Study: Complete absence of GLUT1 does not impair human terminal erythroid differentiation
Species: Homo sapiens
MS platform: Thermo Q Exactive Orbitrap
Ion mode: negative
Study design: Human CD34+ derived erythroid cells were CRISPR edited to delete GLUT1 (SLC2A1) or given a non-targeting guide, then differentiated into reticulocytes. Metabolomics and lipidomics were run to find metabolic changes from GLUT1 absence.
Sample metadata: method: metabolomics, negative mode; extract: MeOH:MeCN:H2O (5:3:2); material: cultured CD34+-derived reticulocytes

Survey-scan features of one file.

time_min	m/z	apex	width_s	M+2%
4.35	118.925	8.8e3	8	-
4.35	268.860	3.5e3	8	-
4.35	131.034	2.2e3	10	-
4.35	264.856	1.9e3	7	-
4.35	237.091	1.7e3	3	-
4.35	445.084	1.4e3	6	-
4.35	276.943	1.4e3	10	-
4.35	170.081	1.3e3	5	-
4.36	138.018	9.1e3	3	-
4.36	240.064	3.1e3	7	-
4.36	99.007	2.6e3	6	-
4.36	250.144	2.5e3	18	-
4.36	168.972	1.8e3	6	-
4.36	241.180	1.7e3	10	-
4.36	330.840	1.5e3	5	-
4.36	134.035	1.5e3	11	-
4.36	132.055	1.4e3	4	-
4.36	375.293	1.3e3	5	-
4.37	177.985	2.3e3	16	-
4.38	140.977	1.4e3	9	-
4.39	78.917	5.8e3	13	-
4.39	110.034	2.1e3	7	-
4.39	210.848	1.9e3	5	-
4.39	200.944	1.7e3	7	-
4.39	134.023	1.7e3	15	-
4.39	112.003	1.6e3	13	-
4.39	328.901	1.4e3	7	-
4.39	144.073	1.1e3	3	-
4.40	158.892	1.3e4	5	-
4.40	99.007	2.0e3	5	-
4.40	178.978	1.9e3	12	-
4.40	120.895	1.9e3	7	-
4.40	163.039	1.8e3	10	-
4.40	180.951	1.7e3	5	-
4.40	180.889	1.6e3	7	-
4.40	182.861	1.6e3	7	-
4.40	227.165	1.5e3	5	-
4.40	201.076	1.3e3	5	-
4.40	184.985	1.3e3	9	-
4.41	253.866	1.4e3	9	-
4.42	266.942	2.8e3	3	-
4.42	377.004	1.9e3	28	-
4.42	153.091	1.8e3	8	-
4.42	221.121	1.7e3	7	-
4.42	278.872	1.5e3	3	-
4.42	138.940	1.4e3	10	-
4.42	344.931	1.3e3	4	-
4.43	140.984	3.7e3	3	-
4.43	91.029	2.4e3	13	-
4.43	87.044	2.3e3	24	-
4.43	90.008	1.8e3	5	-
4.43	189.030	1.7e3	4	-
4.43	127.050	1.6e3	10	-
4.43	241.870	1.4e3	9	-
4.43	88.002	1.3e3	7	-
4.43	368.893	1.3e3	2	-
4.44	270.860	4.7e3	28	-
4.44	597.099	2.2e3	22	-
4.44	228.204	1.7e3	12	-
4.44	113.059	1.5e3	11	-
4.44	641.127	1.4e3	8	-
4.44	150.055	1.4e3	18	-
4.45	114.055	1.9e3	4	-
4.45	144.065	1.9e3	21	-
4.45	150.008	1.7e3	8	-
4.45	208.848	1.7e3	6	-
4.45	238.835	1.2e3	7	-
4.45	154.050	1.2e3	5	-
4.45	326.878	1.2e3	5	-
4.45	80.915	6.0e3	5	-
4.45	216.017	2.3e3	3	-
4.45	302.916	1.2e3	4	-
4.46	78.917	5.5e3	4	-
4.46	216.054	1.9e3	9	-
4.46	144.922	1.7e3	14	-
4.46	262.872	1.5e3	6	-
4.46	152.045	1.5e3	10	-
4.47	259.853	1.2e3	10	-
4.48	156.954	3.2e3	7	-
4.48	177.985	2.6e3	5	-
4.48	177.888	1.9e3	7	-
4.48	163.039	1.9e3	5	-
4.48	804.106	1.8e3	11	-
4.48	191.107	1.8e3	11	-
4.48	147.027	1.6e3	8	-
4.48	202.987	1.5e3	6	-
4.48	392.938	1.5e3	6	-
4.48	141.054	1.4e3	16	-
4.49	135.893	2.3e4	9	-
4.49	266.862	4.9e3	36	-
4.49	212.849	3.1e3	13	-
4.49	220.936	2.7e3	11	-
4.49	224.032	2.6e3	6	-
4.49	227.165	2.6e3	3	-
4.49	731.176	2.2e3	5	-
4.49	281.248	2.1e3	4	-
4.49	298.047	2.1e3	30	-
4.49	387.097	2.0e3	15	-
4.49	297.243	1.9e3	4	-
4.49	206.850	1.9e3	10	-
4.49	123.055	1.8e3	20	-
4.49	684.173	1.8e3	9	-
4.49	164.034	1.8e3	6	-
4.49	241.062	1.7e3	15	-
4.49	159.938	1.7e3	9	-
4.49	159.014	1.6e3	5	-
4.49	324.914	1.6e3	7	-
4.49	158.081	1.5e3	9	-
4.49	179.859	1.5e3	6	-
4.49	314.886	1.5e3	5	-
4.49	170.045	1.5e3	14	-
4.49	242.867	1.4e3	10	-
4.49	241.181	1.4e3	8	-
4.49	308.916	1.4e3	4	-
4.49	103.002	1.4e3	8	-
4.49	254.865	1.3e3	6	-
4.49	375.294	1.3e3	6	-
4.49	318.848	1.2e3	5	-
4.49	156.923	1.2e3	5	-
4.50	118.925	7.4e3	3	-
4.50	256.854	1.8e3	16	-
4.50	354.961	1.5e3	14	-
4.50	111.044	1.4e3	13	-
4.50	231.021	1.4e3	19	-
4.50	166.974	1.4e3	9	-
4.51	158.892	9.6e3	3	-
4.51	115.050	2.2e3	14	-
4.51	107.024	1.9e3	9	-
4.51	187.133	1.7e3	12	-
4.51	210.848	1.6e3	3	-
4.51	218.963	1.4e3	8	-
4.51	140.985	2.8e3	2	-
4.51	99.007	1.9e3	6	-
4.51	290.924	1.8e3	6	-
4.51	125.096	1.7e3	5	-
4.51	199.097	1.4e3	11	-
4.51	817.156	1.2e3	6	-
4.52	201.112	1.7e3	7	-
4.52	157.049	1.4e3	4	-
4.52	139.909	1.4e3	10	-
4.53	747.136	2.1e3	12	-
4.53	176.858	1.9e3	27	-
4.53	262.871	1.2e3	3	-
4.54	312.893	1.7e3	19	-
4.54	276.943	1.2e3	7	-
4.56	140.034	1.2e3	8	-
4.57	118.925	6.4e3	5	-
4.57	144.110	1.4e3	4	-
4.57	187.888	1.3e3	8	-
4.57	236.992	1.2e3	6	-
4.57	120.895	2.6e3	7	-
4.57	258.921	1.8e3	14	-
4.57	134.035	1.3e3	4	-
4.58	115.075	1.3e4	12	-
4.58	209.849	2.0e3	23	-
4.58	144.073	1.4e3	7	-
4.58	214.851	1.4e3	3	-
4.59	165.018	1.9e3	4	-
4.59	254.865	1.7e3	20	-
4.59	378.922	1.6e3	8	-
4.59	125.023	1.5e3	6	-
4.59	91.028	1.5e3	14	-
4.59	227.165	1.1e3	4	-
4.60	158.892	1.3e4	17	-
4.60	141.070	1.8e3	34	-
4.60	210.917	1.7e3	8	-
4.60	179.859	1.7e3	7	-
4.60	350.870	1.6e3	16	-
4.60	125.059	1.5e3	21	-
4.61	122.035	1.4e3	8	-
4.61	248.895	1.2e3	13	-
4.62	320.861	1.8e3	48	-
4.62	731.177	1.8e3	12	-
4.62	262.872	1.8e3	7	-
4.62	158.924	1.8e3	10	-
4.62	149.060	1.7e3	9	-
4.62	241.870	1.7e3	7	-
4.62	522.083	1.5e3	3	-
4.62	312.862	1.4e3	6	-
4.62	189.030	1.4e3	6	-
4.62	182.856	1.2e3	4	-
4.62	118.925	8.2e3	5	-
4.62	747.137	1.7e3	8	-
4.63	656.160	1.6e3	5	-
4.63	209.004	1.3e3	5	-
4.63	672.100	1.3e3	5	-
4.65	99.007	2.4e3	4	-
4.65	97.039	1.7e3	13	-
4.65	241.180	1.6e3	8	-
4.65	152.034	1.6e3	5	-
4.66	136.897	2.0e3	8	-
4.66	131.016	1.7e3	40	-
4.66	210.848	1.6e3	10	-
4.66	113.059	1.6e3	5	-
4.66	114.055	1.6e3	5	-
4.66	445.085	1.4e3	8	-
4.66	186.928	1.3e3	7	-
4.67	304.940	1.6e3	10	-
4.67	288.887	1.3e3	8	-
4.67	315.894	1.3e3	7	-
4.68	199.097	2.0e3	12	-
4.68	328.901	1.9e3	9	-
4.68	139.909	1.8e3	11	-
4.68	216.054	1.6e3	13	-
4.68	228.030	1.6e3	26	-
4.68	242.867	1.4e3	11	-
4.68	141.054	1.3e3	9	-
4.68	192.926	1.2e3	7	-
4.68	90.008	1.9e3	4	-
4.68	893.156	1.7e3	5	-
4.68	378.922	1.4e3	15	-
4.68	146.960	1.4e3	5	-
4.69	206.949	1.9e3	19	-
4.69	597.120	1.4e3	4	-
4.69	156.964	1.4e3	11	-
4.69	158.081	1.4e3	8	-
4.69	253.083	1.3e3	6	-
4.70	161.912	2.5e3	17	-
4.70	290.924	2.4e3	11	-
4.70	147.027	1.9e3	11	-
4.70	140.977	1.8e3	16	-
4.70	817.157	1.7e3	9	-
4.70	99.007	1.7e3	3	-
4.70	238.884	1.4e3	19	-
4.70	207.897	1.4e3	5	-
4.70	142.948	1.3e3	15	-
4.70	148.050	1.2e3	8	-
4.70	126.055	1.2e3	9	-
4.71	354.961	1.3e3	4	-
4.71	368.893	1.2e3	6	-
4.71	336.899	1.1e3	5	-
4.72	138.940	1.2e3	8	-
4.72	144.110	1.2e3	11	-
4.73	135.893	2.1e4	25	-
4.73	68.994	3.3e3	9	-
4.73	208.960	1.7e3	7	-
4.73	130.050	1.6e3	14	-
4.73	151.888	1.2e3	5	-
4.74	241.062	1.5e3	23	-
4.74	299.044	1.2e3	3	-
4.74	125.096	2.0e3	15	-
4.74	286.934	2.0e3	3	-
4.74	198.865	1.9e3	11	-
4.74	523.080	1.1e3	17	-
4.74	222.915	1.1e3	2	-
4.75	149.060	2.0e3	8	-
4.75	346.056	1.5e3	17	-
4.75	231.021	1.4e3	9	-
4.75	166.974	1.2e3	4	-
4.76	84.989	2.8e4	25	-
4.76	118.925	8.4e3	10	-
4.76	132.922	5.0e3	16	-
4.76	113.034	2.3e3	3	-
4.76	209.004	1.6e3	3	-
4.76	314.885	1.4e3	8	-
4.76	298.046	1.4e3	11	-
4.77	238.835	1.7e3	14	-
4.77	155.946	1.6e3	11	-
4.77	186.938	1.6e3	12	-
4.77	206.850	1.5e3	10	-
4.77	112.002	1.4e3	5	-
4.79	804.106	1.4e3	12	-
4.80	126.018	1.6e3	5	-
4.80	192.926	1.4e3	6	-
4.81	224.032	2.0e3	20	-
4.81	256.913	1.6e3	9	-
4.82	162.967	1.2e4	5	-
4.82	197.957	1.9e3	3	-
4.82	157.049	1.7e3	10	-
4.82	362.891	1.6e3	15	-
4.82	182.861	1.5e3	4	-
4.82	190.887	1.5e3	9	-
4.82	208.960	1.4e3	5	-
4.82	179.902	1.3e3	5	-
4.82	805.105	1.2e3	5	-
4.83	240.063	3.3e3	3	-
4.83	99.007	2.2e3	12	-
4.83	187.133	1.4e3	8	-
4.83	170.045	1.2e3	8	-
4.84	91.020	1.1e4	20	-
4.84	99.044	1.4e3	4	-
4.84	119.033	1.3e3	3	-
4.85	463.114	1.8e3	12	-
4.85	218.895	1.4e3	12	-
4.85	177.888	1.3e3	10	-
4.86	130.058	1.7e3	2	-
4.86	258.921	1.5e3	11	-
4.86	144.922	1.5e3	21	-
4.86	180.951	1.4e3	9	-
4.86	207.944	1.3e3	4	-
4.86	211.133	1.2e3	8	-
4.86	317.890	1.2e3	4	-
4.86	118.925	8.2e3	4	-
4.86	210.848	1.3e3	11	-
4.86	416.899	1.2e3	3	-
4.86	214.939	1.1e3	3	-
4.87	150.008	1.4e3	5	-
4.87	201.076	1.2e3	5	-
4.88	140.984	2.2e3	4	-
4.88	108.044	1.7e3	24	-
4.88	200.889	1.7e3	8	-
4.88	181.071	1.3e3	21	-
4.89	684.173	1.7e3	17	-
4.89	304.940	1.3e3	5	-
4.89	158.943	1.2e3	7	-
4.90	155.946	1.3e3	3	-
4.90	582.141	1.2e3	5	-
4.90	143.034	1.1e3	6	-
4.91	671.099	1.9e3	18	-
4.91	147.027	1.3e3	3	-
4.91	326.878	1.8e3	11	-
4.91	216.054	1.6e3	8	-
4.91	135.049	1.3e3	4	-
4.91	278.828	1.2e3	9	-
4.92	174.991	2.0e3	10	-
4.92	110.034	1.4e3	8	-
4.93	320.862	1.3e3	3	-
4.93	330.840	1.2e3	8	-
4.94	90.008	3.2e3	5	-
4.94	122.035	1.4e3	6	-
4.95	377.004	1.7e3	15	-
4.96	116.961	1.2e3	8	-
4.97	134.972	1.1e4	6	-
4.97	99.007	3.3e3	3	-
4.98	222.871	1.6e3	5	-
4.98	103.002	1.3e3	6	-
